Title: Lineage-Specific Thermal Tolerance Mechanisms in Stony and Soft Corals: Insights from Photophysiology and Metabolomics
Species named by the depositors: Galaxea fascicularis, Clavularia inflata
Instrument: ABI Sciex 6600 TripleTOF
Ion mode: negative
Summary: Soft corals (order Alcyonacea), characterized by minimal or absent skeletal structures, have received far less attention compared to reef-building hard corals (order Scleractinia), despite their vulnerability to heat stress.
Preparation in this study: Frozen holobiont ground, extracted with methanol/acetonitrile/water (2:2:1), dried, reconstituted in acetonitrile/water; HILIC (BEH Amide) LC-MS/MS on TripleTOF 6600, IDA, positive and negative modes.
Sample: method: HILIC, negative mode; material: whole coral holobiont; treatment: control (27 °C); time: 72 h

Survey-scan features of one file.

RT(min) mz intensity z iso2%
5.45 686.8065 1.0e4 1 -
5.45 570.7240 9.6e3 1 -
5.45 670.6886 8.8e3 - -
5.45 488.7784 8.8e3 - -
5.45 212.9565 8.4e3 - -
5.45 586.7542 7.8e3 1 49
5.45 726.7420 7.1e3 1 -
5.45 668.7004 5.7e3 - -
5.45 826.7063 5.6e3 - -
5.45 612.6508 5.4e3 - -
5.45 710.6266 5.3e3 - -
5.45 512.6823 5.2e3 - -
5.45 828.6887 5.0e3 - -
5.45 430.7370 4.6e3 - -
5.45 610.6584 4.5e3 - -
5.45 742.7717 4.4e3 - -
5.45 786.7692 4.4e3 - -
5.45 684.7309 4.4e3 - -
5.45 528.7131 4.1e3 - -
5.45 490.7767 4.0e3 - -
5.45 788.7543 3.8e3 - -
5.45 766.6764 3.6e3 - -
5.45 626.6893 3.5e3 - -
5.45 708.6352 3.3e3 - -
5.45 810.5842 3.3e3 - -
5.45 824.7210 3.2e3 - -
5.45 314.9787 3.1e3 - -
5.45 256.9640 3.1e3 - -
5.45 866.6413 2.9e3 - -
5.45 848.5380 2.8e3 - -
5.45 868.6238 2.6e3 - -
5.45 928.6437 2.5e3 - -
5.45 686.7268 2.3e3 - -
5.45 870.6064 2.3e3 - -
5.45 926.6651 2.2e3 - -
5.45 724.6652 2.1e3 - -
5.45 806.6124 2.0e3 - -
5.45 272.9687 2.0e3 - -
5.45 846.5468 1.9e3 - -
5.45 628.6890 1.9e3 - -
5.45 574.8236 1.9e3 - -
5.45 468.9201 1.9e3 - -
5.45 494.9525 1.8e3 - -
5.45 886.7287 1.8e3 - -
5.45 930.6271 1.8e3 - -
5.45 550.8149 1.8e3 - -
5.45 666.6257 1.7e3 - -
5.45 452.8404 1.7e3 - -
5.45 556.7194 1.7e3 - -
5.45 906.5776 1.7e3 - -
5.45 890.6833 1.6e3 - -
5.45 782.7057 1.6e3 - -
5.45 946.5172 1.6e3 - -
5.45 412.9537 1.6e3 - -
5.45 648.7922 1.6e3 - -
5.45 948.5066 1.5e3 - -
5.46 432.8126 2.9e4 1 -
5.46 434.7987 2.5e4 1 -
5.46 532.7762 2.0e4 1 -
5.46 114.9800 1.9e4 - -
5.46 630.7540 1.7e4 1 -
5.46 298.8624 1.6e4 1 18
5.46 254.9669 1.4e4 - -
5.46 572.7119 1.2e4 1 -
5.46 196.9252 1.2e4 - -
5.46 292.8264 1.1e4 - -
5.46 472.7477 1.1e4 - -
5.46 728.7302 1.1e4 1 -
5.46 730.7112 9.0e3 - -
5.46 592.8034 7.6e3 - -
5.46 690.7802 6.4e3 - -
5.46 299.0011 5.7e3 1 30
5.46 674.6514 5.0e3 1 -
5.46 977.4762 4.9e3 - -
5.46 768.6619 4.8e3 - -
5.46 770.6465 4.6e3 1 -
5.46 604.8601 4.4e3 - -
5.46 830.6677 4.0e3 - -
5.46 832.6477 3.6e3 - -
5.46 450.9183 3.6e3 - -
5.46 772.6284 3.3e3 - -
5.46 808.5987 3.1e3 - -
5.46 744.7708 3.0e3 - -
5.46 692.7594 2.9e3 - -
5.46 370.9441 2.8e3 - -
5.46 396.9777 2.8e3 1 32
5.46 790.7334 2.7e3 - -
5.46 256.9904 2.4e3 - -
5.46 550.8692 2.3e3 - -
5.46 278.9283 2.1e3 - -
5.46 376.9044 2.1e3 - -
5.46 924.6831 2.0e3 - -
5.46 648.8454 1.9e3 - -
5.46 748.5753 1.8e3 - -
5.46 872.5833 1.8e3 - -
5.46 784.7853 1.8e3 - -
5.46 476.8482 1.8e3 - -
5.46 864.6506 1.7e3 - -
5.46 888.7087 1.7e3 - -
5.46 904.5854 1.6e3 - -
5.46 557.3363 1.5e3 - -
5.46 892.6697 1.5e3 - -
5.46 714.5994 1.5e3 - -
5.47 436.7773 1.7e4 - -
5.47 396.8433 1.5e4 - -
5.47 534.7563 1.4e4 - -
5.47 632.7327 1.3e4 1 -
5.47 474.7368 1.1e4 - -
5.47 634.7147 8.9e3 - -
5.47 494.8249 8.3e3 - -
5.47 672.6705 7.5e3 1 -
5.47 574.6941 7.2e3 - -
5.47 732.6905 6.7e3 1 -
5.47 636.6944 6.2e3 - -
5.47 734.6701 5.9e3 - -
5.47 736.6540 3.8e3 - -
5.47 594.7800 3.0e3 - -
5.47 834.6306 2.7e3 - -
5.47 538.7296 2.7e3 - -
5.47 354.9653 2.5e3 1 34
5.47 192.9569 2.4e3 - -
5.47 638.6860 2.2e3 - -
5.47 576.6857 2.2e3 - -
5.47 812.5649 2.1e3 - -
5.47 774.6051 2.0e3 - -
5.47 870.5968 2.0e3 - -
5.47 792.7107 1.9e3 - -
5.47 738.6444 1.8e3 - -
5.47 230.9119 1.7e3 - -
5.47 328.8886 1.6e3 - -
5.48 338.8153 6.9e3 - -
5.48 376.7708 5.7e3 - -
5.48 294.8251 3.3e3 - -
5.48 270.1453 2.2e3 - -
5.48 530.7103 2.1e3 - -
5.48 836.6078 2.1e3 - -
5.48 240.8576 1.6e3 - -
5.48 652.5952 1.5e3 - -
5.49 116.9591 9.2e3 - -
5.49 198.9045 7.2e3 - -
5.49 154.9148 5.2e3 - -
5.49 245.0426 3.2e3 - -
5.49 432.7366 1.9e3 - -
5.49 318.8626 1.7e3 - -
5.51 626.3458 1.6e3 1 -
5.52 301.1386 2.3e3 - -
5.53 783.1301 3.9e3 1 -
5.53 745.1755 3.3e3 1 -
5.53 293.1130 2.1e3 - -
5.53 723.1115 1.6e3 - -
5.54 685.1552 1.6e4 1 13
5.54 237.0603 1.3e4 - -
5.54 650.1750 1.3e4 1 -
5.54 625.1346 4.7e3 1 -
5.54 320.8326 2.4e3 - -
5.54 573.2874 1.8e3 - -
5.54 661.1792 1.6e3 - -
5.55 220.8863 4.4e3 - -
5.55 238.8833 1.9e3 - -
5.56 723.2168 2.4e3 - -
5.57 340.0144 1.6e3 - -
5.58 367.2071 2.2e3 1 -
5.59 135.0294 1.0e4 1 3
5.59 153.0661 9.8e3 - -
5.59 209.0316 4.0e3 - -
5.59 251.0421 3.9e3 1 -
5.59 539.3264 3.8e3 1 -
5.59 485.3064 2.7e3 1 -
5.59 374.1003 2.2e3 1 -
5.59 396.1246 2.1e3 1 -
5.59 209.0660 2.0e3 - -
5.59 154.0626 1.8e3 - -
5.59 345.0943 1.8e3 - -
5.59 177.0393 1.6e3 - -
5.60 515.3169 2.2e4 1 4
5.60 718.2502 7.5e3 1 -
5.60 295.0771 2.2e3 - -
5.60 500.2093 2.0e3 - -
5.60 239.0750 2.0e3 - -
5.61 299.0863 2.6e4 1 11
5.61 168.0172 7.5e3 1 12
5.61 322.0906 5.7e3 - -
5.61 483.1901 5.2e3 1 -
5.61 257.0670 3.2e3 - -
5.61 157.1228 2.3e3 - -
5.61 306.1120 1.7e3 - -
5.62 88.0404 1.8e4 1 -
5.62 337.0410 1.6e3 - -
5.62 352.1236 1.5e3 - -
5.62 468.1095 1.5e3 - -
5.63 130.0613 1.6e4 1 -
5.64 283.1122 2.2e4 1 -
5.64 397.0099 5.3e3 - -
5.64 212.0535 4.4e3 - -
5.64 241.0911 2.5e3 - -
5.64 204.0866 2.2e3 - -
5.64 317.0531 1.9e3 - -
5.64 415.1181 1.8e3 - -
5.64 454.1661 1.7e3 - -
5.64 227.1033 1.7e3 - -
